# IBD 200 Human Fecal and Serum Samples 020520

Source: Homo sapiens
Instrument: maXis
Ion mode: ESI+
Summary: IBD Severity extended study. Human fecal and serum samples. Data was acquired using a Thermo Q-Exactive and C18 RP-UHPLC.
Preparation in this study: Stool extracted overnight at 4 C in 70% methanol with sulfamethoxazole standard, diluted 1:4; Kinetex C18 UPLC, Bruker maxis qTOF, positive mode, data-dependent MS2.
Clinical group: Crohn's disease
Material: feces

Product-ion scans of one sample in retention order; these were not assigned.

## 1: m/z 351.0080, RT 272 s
(58.961,780) (80.948,449) (110.070,517) (123.041,733) (123.085,356) (139.008,582) (157.018,408) (179.068,390) (181.084,681) (195.096,436) (237.108,421) (293.134,681) (293.177,436) (349.172,999)

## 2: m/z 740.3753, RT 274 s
(102.056,224) (129.066,285) (136.075,160) (187.071,165) (230.115,102) (258.109,999) (393.179,255) (421.175,263) (446.255,105) (549.233,112) (574.274,187) (654.666,111) (680.355,203) (740.367,172)

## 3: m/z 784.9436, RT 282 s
(86.096,161) (199.182,200) (227.176,999) (326.245,806) (327.246,365) (376.223,189) (397.316,314) (425.314,799) (475.288,165) (489.311,302) (560.384,180) (588.376,626) (589.381,219) (671.852,186)

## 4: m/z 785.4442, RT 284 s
(199.181,264) (227.175,733) (326.244,999) (327.248,162) (425.314,445) (426.309,194) (489.305,387) (491.254,130) (560.373,205) (572.783,212) (588.380,429) (589.382,247) (671.848,167) (785.442,253)

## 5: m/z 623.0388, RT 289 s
(311.950,50) (331.954,73) (351.961,79) (393.971,165) (413.977,143) (415.974,115) (455.987,141) (457.984,56) (475.995,136) (477.990,344) (540.005,960) (541.006,118) (558.018,236) (623.031,999)

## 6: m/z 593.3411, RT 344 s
(180.103,999) (181.106,260) (252.130,57) (303.171,416) (304.173,94) (343.168,107) (344.166,117) (345.168,52) (558.271,57)

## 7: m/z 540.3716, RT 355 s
(86.097,52) (104.107,304) (123.043,38) (137.096,53) (184.074,999) (185.078,47) (193.084,38) (195.097,41) (235.136,41) (258.113,60) (339.290,58) (340.286,49) (522.353,45) (540.365,205)

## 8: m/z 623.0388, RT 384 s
(331.957,88) (333.950,44) (351.961,45) (373.963,44) (393.971,129) (413.978,92) (415.973,90) (455.987,118) (475.993,151) (477.989,297) (540.005,841) (541.011,69) (558.016,271) (623.032,999)

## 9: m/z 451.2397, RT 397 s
(69.035,49) (85.102,50) (95.087,90) (124.038,47) (216.061,51) (282.280,184) (313.274,999) (314.278,208)

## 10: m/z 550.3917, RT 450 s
(86.098,77) (104.107,331) (125.001,46) (158.967,59) (184.074,999) (185.077,70) (191.028,40) (221.079,40) (258.114,55) (341.303,57) (345.238,222) (367.315,52) (532.365,64) (550.388,187)

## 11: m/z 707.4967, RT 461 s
(307.112,41) (379.164,53) (406.192,44) (460.828,40) (707.492,999)

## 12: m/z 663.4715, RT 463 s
(123.040,49) (125.047,39) (198.863,44) (231.059,43) (337.275,63) (343.224,44) (663.466,999)

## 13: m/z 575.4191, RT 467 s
(123.040,68) (139.005,81) (220.949,53) (236.925,54) (237.116,103) (291.187,79) (343.226,81) (395.183,56) (572.035,81) (575.412,999)

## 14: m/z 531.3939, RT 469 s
(86.096,65) (200.951,74) (473.299,101) (531.390,999)

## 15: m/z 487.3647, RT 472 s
(90.977,38) (137.056,49) (487.361,999)

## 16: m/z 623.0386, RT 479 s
(331.954,89) (333.949,74) (351.966,58) (393.972,189) (413.976,222) (415.972,115) (455.992,143) (457.980,50) (475.992,241) (477.991,384) (540.006,980) (541.011,114) (558.017,374) (623.031,999)

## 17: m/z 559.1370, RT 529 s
(90.977,74) (123.040,88) (137.057,61) (165.088,49) (184.891,67) (195.099,52) (211.097,55) (216.922,48) (293.138,71) (559.129,999)

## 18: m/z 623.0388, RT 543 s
(289.939,54) (331.949,89) (393.970,128) (413.981,93) (415.971,103) (455.985,201) (457.993,56) (475.991,162) (477.993,334) (478.984,62) (540.006,931) (541.010,95) (558.017,287) (623.033,999)

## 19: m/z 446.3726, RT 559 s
(83.061,233) (128.954,205) (175.032,172) (184.888,235) (207.133,161) (211.094,172) (224.099,238) (361.172,156) (443.366,197) (444.353,244) (446.373,999)

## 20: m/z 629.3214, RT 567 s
(73.046,315) (123.043,576) (164.079,175) (175.037,218) (184.889,386) (193.084,232) (195.102,300) (197.077,255) (223.065,298) (225.060,332) (327.141,195) (355.070,999) (611.334,180) (627.333,295)

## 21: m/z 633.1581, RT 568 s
(90.977,70) (123.042,172) (181.083,56) (198.080,43) (226.950,97) (249.145,53) (265.105,46) (633.151,999)

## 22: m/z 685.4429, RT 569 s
(123.042,85) (137.057,62) (154.056,54) (158.968,64) (216.921,134) (223.097,55) (226.952,81) (239.116,68) (295.111,58) (295.152,76) (309.133,80) (311.144,61) (379.178,59) (685.434,999)

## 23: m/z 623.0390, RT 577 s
(223.094,64) (237.109,86) (331.956,108) (334.951,51) (393.972,163) (413.980,106) (455.990,170) (457.978,56) (475.993,167) (477.989,301) (540.008,857) (541.010,136) (558.016,271) (623.031,999)

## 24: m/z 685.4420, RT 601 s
(90.978,115) (123.042,109) (124.046,88) (158.966,74) (179.070,74) (216.924,158) (226.951,226) (237.113,88) (249.109,74) (253.106,93) (295.149,103) (327.143,98) (328.193,81) (685.435,999)

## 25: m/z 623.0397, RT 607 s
(209.076,88) (216.923,139) (226.953,100) (237.111,92) (393.970,156) (413.978,99) (415.972,119) (455.982,159) (475.993,185) (477.990,505) (540.005,899) (541.013,111) (558.015,270) (623.032,999)

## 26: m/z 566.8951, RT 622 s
(123.040,151) (137.055,127) (158.966,121) (179.068,108) (181.084,105) (216.922,93) (223.092,88) (226.951,999) (237.107,101) (251.125,100) (295.152,154) (362.924,187) (565.300,131) (565.333,138)

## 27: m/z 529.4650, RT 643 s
(83.063,68) (90.976,246) (123.040,93) (158.966,321) (179.067,107) (190.925,82) (197.080,67) (200.958,155) (203.026,68) (226.951,207) (237.109,79) (251.128,88) (527.439,193) (529.461,999)

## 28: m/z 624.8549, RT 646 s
(158.965,47) (226.951,58) (477.989,35) (540.006,100) (622.028,999) (623.034,159)

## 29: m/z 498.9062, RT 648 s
(90.977,173) (123.041,230) (137.058,127) (158.964,465) (177.091,74) (195.098,81) (226.951,999) (237.115,143) (311.149,98) (362.927,76) (367.173,70) (425.213,75) (497.231,96) (497.264,160)

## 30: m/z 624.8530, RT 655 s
(123.041,49) (158.963,54) (216.921,45) (226.950,98) (237.107,31) (475.986,33) (477.990,58) (540.007,102) (558.022,31) (622.031,999) (623.030,173)

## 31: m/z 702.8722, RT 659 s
(123.041,65) (158.965,249) (162.999,67) (179.066,72) (195.101,57) (200.948,69) (226.952,999) (237.113,103) (294.938,57) (295.150,73) (362.927,257) (430.911,85) (699.562,49) (700.518,54)

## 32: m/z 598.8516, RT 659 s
(123.042,138) (137.059,129) (158.964,98) (200.954,479) (209.075,121) (226.952,999) (237.109,154) (283.117,117) (311.143,95) (326.898,162) (336.927,107) (595.301,94) (597.270,105) (597.313,171)

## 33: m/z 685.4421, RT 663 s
(90.976,132) (137.061,187) (158.965,108) (181.085,109) (216.924,495) (218.924,98) (226.952,532) (235.129,84) (237.114,107) (251.123,101) (352.899,81) (362.926,81) (404.910,78) (685.438,999)

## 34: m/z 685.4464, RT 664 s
(123.041,173) (137.061,89) (158.963,153) (179.071,87) (181.083,125) (209.082,112) (216.923,290) (218.917,100) (226.952,381) (237.111,115) (253.143,99) (342.864,73) (355.179,80) (685.437,999)

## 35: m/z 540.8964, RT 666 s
(123.041,117) (179.068,152) (195.101,120) (200.954,999) (209.078,106) (226.950,177) (237.112,192) (251.126,101) (281.294,127) (295.155,160) (336.927,212) (404.914,125) (539.204,106) (539.282,315)

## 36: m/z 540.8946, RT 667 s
(137.056,77) (177.088,70) (179.070,103) (195.097,58) (200.953,999) (226.954,83) (235.124,62) (279.115,60) (282.281,72) (295.151,145) (336.927,203) (538.270,123) (539.243,90) (539.290,222)

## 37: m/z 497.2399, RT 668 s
(90.976,717) (123.042,174) (158.965,999) (179.069,93) (181.088,152) (193.087,142) (221.118,116) (226.950,405) (235.132,150) (237.108,121) (251.126,87) (253.108,105) (265.098,95) (318.793,145)

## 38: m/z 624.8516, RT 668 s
(158.963,51) (216.923,67) (226.952,106) (477.998,48) (540.007,121) (558.015,36) (622.030,999) (623.032,166)

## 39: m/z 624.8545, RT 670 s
(90.976,48) (137.059,34) (158.963,65) (216.923,97) (226.953,131) (393.969,35) (415.973,34) (477.992,56) (540.006,136) (622.029,999) (623.031,157)

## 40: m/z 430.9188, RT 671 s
(80.949,72) (90.977,999) (158.964,757) (159.968,75) (161.018,85) (162.999,71) (184.892,72) (197.077,56) (226.954,144) (227.954,87) (275.163,56) (428.325,60) (429.313,61)

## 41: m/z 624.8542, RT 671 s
(200.952,35) (216.924,32) (218.917,34) (226.952,86) (477.987,39) (540.006,129) (558.014,34) (622.027,999) (623.025,169)

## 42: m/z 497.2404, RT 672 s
(90.977,999) (123.041,182) (137.060,92) (158.964,959) (226.952,516) (235.129,101) (237.110,117) (239.089,123) (281.097,101) (293.141,106) (295.120,98) (295.151,101) (318.793,139) (439.227,127)

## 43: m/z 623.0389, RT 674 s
(123.043,118) (158.964,159) (200.954,115) (216.925,353) (226.950,396) (289.943,99) (393.972,183) (455.978,176) (475.994,128) (477.982,154) (540.006,999) (541.008,142) (558.018,249) (623.033,957)

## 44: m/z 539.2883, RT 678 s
(64.977,96) (123.040,89) (132.987,75) (158.963,145) (163.074,96) (181.085,155) (195.100,128) (200.952,999) (209.074,101) (216.919,77) (281.292,76) (282.279,223) (295.144,78) (537.302,88)

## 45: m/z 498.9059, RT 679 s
(83.060,79) (90.977,999) (121.061,82) (123.042,138) (137.058,87) (149.100,64) (158.964,498) (179.068,118) (179.104,82) (181.082,67) (209.079,142) (226.952,404) (237.111,97) (497.237,79)

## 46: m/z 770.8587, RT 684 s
(123.042,76) (137.057,69) (158.961,117) (181.087,79) (200.953,165) (209.080,109) (216.930,70) (226.952,999) (237.111,76) (253.099,74) (307.152,63) (362.929,239) (404.913,56) (430.917,115)

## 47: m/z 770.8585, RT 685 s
(90.977,93) (137.056,105) (158.965,196) (200.950,95) (216.925,171) (218.922,121) (225.074,81) (226.951,999) (239.087,110) (283.121,76) (294.938,112) (362.925,370) (409.189,101) (430.915,281)

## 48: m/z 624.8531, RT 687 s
(90.976,31) (158.964,57) (200.954,40) (216.923,83) (226.949,146) (477.987,48) (540.006,119) (622.030,999) (623.031,183)

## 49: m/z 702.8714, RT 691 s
(90.977,147) (137.059,70) (158.965,226) (200.952,136) (216.925,85) (226.951,999) (227.956,104) (235.129,65) (321.131,68) (362.921,220) (430.910,142) (699.612,75) (700.635,120) (701.310,63)

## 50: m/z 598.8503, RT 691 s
(123.044,140) (158.964,189) (181.085,146) (200.952,847) (216.923,113) (221.116,95) (226.952,999) (268.965,80) (326.895,211) (336.923,215) (394.884,221) (396.882,80) (596.598,120) (597.321,281)

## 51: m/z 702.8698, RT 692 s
(109.064,40) (158.964,207) (200.952,74) (216.924,70) (226.951,999) (231.103,36) (238.108,37) (362.929,196) (378.194,47) (381.186,50) (430.919,37) (653.563,35) (699.590,49) (700.612,40)

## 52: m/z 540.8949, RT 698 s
(64.979,127) (83.062,74) (90.976,183) (123.042,132) (179.066,113) (181.086,113) (193.084,79) (200.952,999) (209.077,105) (237.109,152) (256.270,98) (267.128,85) (284.301,95) (311.296,139)

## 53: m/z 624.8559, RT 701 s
(90.977,37) (158.964,64) (200.950,45) (216.921,54) (218.920,36) (226.954,94) (393.971,32) (475.998,48) (477.995,35) (540.007,103) (558.011,43) (622.028,999) (623.036,170)

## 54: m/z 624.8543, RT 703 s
(90.979,33) (158.964,45) (200.951,49) (216.924,94) (226.951,146) (477.989,59) (540.007,126) (622.029,999) (623.031,198)

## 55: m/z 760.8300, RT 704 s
(90.977,192) (137.056,85) (158.964,182) (193.081,113) (200.950,225) (216.923,251) (218.919,115) (226.951,999) (286.904,77) (352.898,467) (354.893,94) (420.880,97) (430.916,119) (757.376,82)

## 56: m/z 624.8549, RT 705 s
(158.964,72) (216.923,87) (226.951,154) (477.986,37) (540.005,85) (558.016,38) (622.028,999) (623.032,134)

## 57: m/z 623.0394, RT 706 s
(123.041,128) (158.964,301) (200.949,126) (216.923,489) (218.922,116) (226.951,582) (393.970,157) (455.986,158) (476.000,169) (477.990,282) (540.009,878) (541.008,145) (558.018,301) (623.031,999)

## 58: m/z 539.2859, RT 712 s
(64.978,114) (123.041,207) (158.966,106) (165.051,87) (179.075,71) (195.102,105) (200.952,999) (237.110,127) (267.114,72) (293.137,84) (295.143,75) (311.298,119) (537.266,212) (539.281,78)

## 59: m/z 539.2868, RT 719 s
(64.977,200) (80.948,133) (123.044,144) (137.059,105) (158.965,127) (179.066,120) (195.098,93) (200.951,999) (237.110,246) (253.112,91) (277.142,133) (293.139,91) (311.294,110) (537.257,152)

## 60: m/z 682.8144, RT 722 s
(209.079,338) (216.925,770) (226.953,999) (293.132,334) (295.154,422) (307.154,338) (309.183,405) (342.869,341) (352.900,454) (410.854,630) (412.852,341) (420.888,500) (679.462,327) (680.479,369)

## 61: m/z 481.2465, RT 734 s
(80.948,613) (83.060,375) (90.977,744) (123.042,999) (137.056,387) (158.963,357) (181.083,546) (193.084,350) (195.098,378) (216.922,472) (223.095,323) (235.131,374) (237.108,965) (479.253,388)

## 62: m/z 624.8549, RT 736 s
(80.948,32) (90.977,53) (123.042,34) (158.964,70) (200.952,39) (216.922,111) (226.950,159) (237.109,37) (475.990,56) (477.996,74) (540.010,128) (558.024,39) (622.030,999) (623.035,157)

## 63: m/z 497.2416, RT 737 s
(90.978,790) (121.062,82) (123.040,105) (132.986,77) (137.057,97) (158.963,999) (179.069,86) (209.117,83) (226.952,492) (235.134,91) (295.155,78) (309.166,90) (323.157,81) (495.255,90)

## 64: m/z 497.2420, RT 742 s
(83.059,73) (90.977,665) (121.064,111) (123.041,151) (125.022,73) (158.964,999) (179.101,94) (193.087,97) (197.079,82) (221.077,72) (226.952,488) (295.110,78) (309.165,93) (495.252,89)

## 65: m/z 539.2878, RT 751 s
(80.948,89) (88.076,100) (123.040,245) (137.057,140) (158.963,132) (181.082,138) (200.954,999) (223.097,99) (237.108,204) (251.129,97) (256.267,111) (295.113,102) (311.300,119) (537.246,104)

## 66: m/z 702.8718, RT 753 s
(90.978,70) (123.040,31) (137.056,32) (158.964,104) (195.097,57) (200.951,52) (226.952,999) (237.101,44) (294.940,51) (362.925,154) (430.912,43) (641.585,32) (699.616,42)

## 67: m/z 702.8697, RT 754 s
(123.041,129) (158.964,80) (209.077,37) (211.097,41) (216.924,55) (218.925,45) (226.952,999) (227.955,61) (294.940,63) (362.926,195) (363.934,38) (430.913,146) (699.387,44) (699.628,46)

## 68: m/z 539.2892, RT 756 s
(64.976,138) (90.977,84) (123.039,116) (179.064,93) (193.087,107) (200.951,999) (209.075,114) (221.115,78) (237.109,192) (249.105,77) (251.124,109) (256.263,126) (307.149,91) (537.260,180)

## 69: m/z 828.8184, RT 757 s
(158.963,165) (200.951,226) (216.920,79) (226.951,999) (235.096,91) (294.937,120) (336.930,87) (352.898,275) (354.894,210) (362.924,203) (420.886,311) (422.881,236) (430.915,194) (488.874,137)

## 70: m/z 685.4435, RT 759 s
(123.042,186) (158.964,133) (165.051,118) (193.082,136) (195.107,96) (200.954,95) (209.077,101) (216.926,225) (218.923,134) (226.952,374) (253.105,112) (295.153,216) (336.929,167) (685.438,999)

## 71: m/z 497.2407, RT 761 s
(83.061,85) (90.977,999) (123.041,238) (137.056,117) (153.056,72) (158.965,875) (179.067,81) (181.084,103) (226.951,406) (235.132,79) (237.108,81) (251.124,77) (318.789,79) (495.224,72)

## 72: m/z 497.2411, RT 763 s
(90.977,999) (121.062,111) (123.041,124) (137.057,110) (158.963,751) (163.073,121) (179.065,75) (193.084,83) (209.074,79) (226.951,691) (235.129,127) (237.111,166) (265.107,102) (301.182,74)

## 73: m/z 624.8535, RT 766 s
(123.041,32) (158.965,43) (216.923,53) (226.952,75) (477.990,47) (540.010,104) (622.029,999) (623.030,159)

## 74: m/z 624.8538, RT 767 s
(123.041,38) (158.964,93) (193.081,32) (200.953,58) (216.924,132) (218.922,59) (226.950,153) (393.976,30) (477.991,32) (540.005,96) (558.015,69) (622.028,999) (623.030,229)

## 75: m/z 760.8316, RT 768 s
(90.974,61) (123.041,86) (158.965,118) (200.952,64) (216.924,346) (218.919,67) (226.950,999) (231.058,53) (352.896,127) (362.931,130) (365.162,60) (420.882,152) (422.883,59) (430.923,86)

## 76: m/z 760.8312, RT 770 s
(158.966,208) (200.949,285) (216.923,630) (218.918,138) (226.953,999) (227.957,101) (237.112,136) (294.939,99) (352.894,401) (354.900,98) (362.927,159) (420.889,229) (422.881,135) (488.884,109)

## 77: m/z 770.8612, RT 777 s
(90.977,68) (137.058,85) (158.967,125) (226.922,66) (226.952,999) (227.953,49) (237.110,54) (294.938,165) (309.176,49) (362.926,515) (430.912,312) (498.896,54) (566.898,49) (767.409,51)

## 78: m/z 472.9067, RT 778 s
(90.978,116) (113.058,52) (123.042,154) (193.084,56) (197.079,80) (200.953,999) (209.079,137) (223.096,55) (267.118,94) (341.159,64) (381.169,54) (470.249,55) (471.221,104)

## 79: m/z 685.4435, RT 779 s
(90.977,66) (103.012,26) (139.070,32) (158.963,88) (179.069,25) (197.076,33) (200.952,42) (211.093,37) (216.923,123) (223.093,25) (226.953,120) (251.121,33) (683.627,27) (685.436,999)

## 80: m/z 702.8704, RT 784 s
(90.977,101) (123.040,31) (137.056,37) (158.964,210) (200.952,48) (226.952,999) (227.956,42) (251.087,33) (267.123,34) (294.939,81) (362.925,154) (383.265,31) (430.911,79)

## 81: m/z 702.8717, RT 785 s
(158.963,143) (200.951,69) (226.952,999) (362.924,116) (430.914,56)

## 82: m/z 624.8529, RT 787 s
(90.978,43) (158.964,52) (200.951,58) (216.923,109) (226.952,89) (393.970,35) (477.992,49) (540.009,126) (558.013,56) (622.029,999) (623.033,175)

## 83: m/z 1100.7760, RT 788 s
(90.979,72) (158.965,133) (226.952,999) (294.947,72) (362.926,142) (420.904,86) (430.914,96) (624.853,94) (626.861,77) (692.844,248) (694.826,81) (702.858,80) (760.834,125) (828.811,116)

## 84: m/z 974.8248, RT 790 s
(158.964,60) (226.951,629) (294.943,68) (362.923,504) (394.886,67) (404.915,100) (430.913,999) (431.915,76) (472.902,61) (498.902,375) (566.890,566) (634.873,196) (702.865,278) (770.851,88)

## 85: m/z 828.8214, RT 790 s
(158.964,141) (216.921,114) (226.952,999) (336.927,131) (352.900,281) (354.891,88) (362.926,272) (404.921,107) (420.887,544) (422.887,170) (430.914,194) (472.899,101) (488.874,110) (556.863,162)

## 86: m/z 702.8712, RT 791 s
(90.977,35) (158.964,184) (226.952,999) (227.953,33) (294.937,53) (362.926,213) (430.913,104)

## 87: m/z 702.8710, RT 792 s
(90.976,33) (158.964,152) (226.952,999) (227.954,44) (294.940,48) (362.925,250) (430.912,115)

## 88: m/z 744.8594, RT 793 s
(83.060,57) (90.977,36) (158.965,81) (200.952,999) (226.951,175) (294.940,37) (336.928,696) (337.930,64) (362.928,41) (404.911,261) (405.914,33) (472.910,135) (540.877,34)

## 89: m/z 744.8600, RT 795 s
(90.977,72) (158.964,56) (200.952,999) (226.953,243) (268.946,38) (336.927,658) (337.927,42) (378.914,41) (404.917,239) (405.919,34) (430.915,35) (472.900,94) (540.906,36) (582.867,35)

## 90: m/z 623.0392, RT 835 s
(289.943,46) (331.952,61) (351.961,44) (393.972,188) (413.978,125) (415.970,112) (455.986,156) (457.982,54) (475.993,154) (477.989,269) (540.006,871) (541.010,120) (558.017,267) (623.033,999)

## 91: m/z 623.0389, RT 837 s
(331.952,89) (351.961,65) (393.971,138) (413.976,81) (415.972,93) (455.987,128) (475.996,142) (477.989,295) (478.988,43) (540.006,710) (541.007,69) (558.016,246) (559.021,40) (623.032,999)
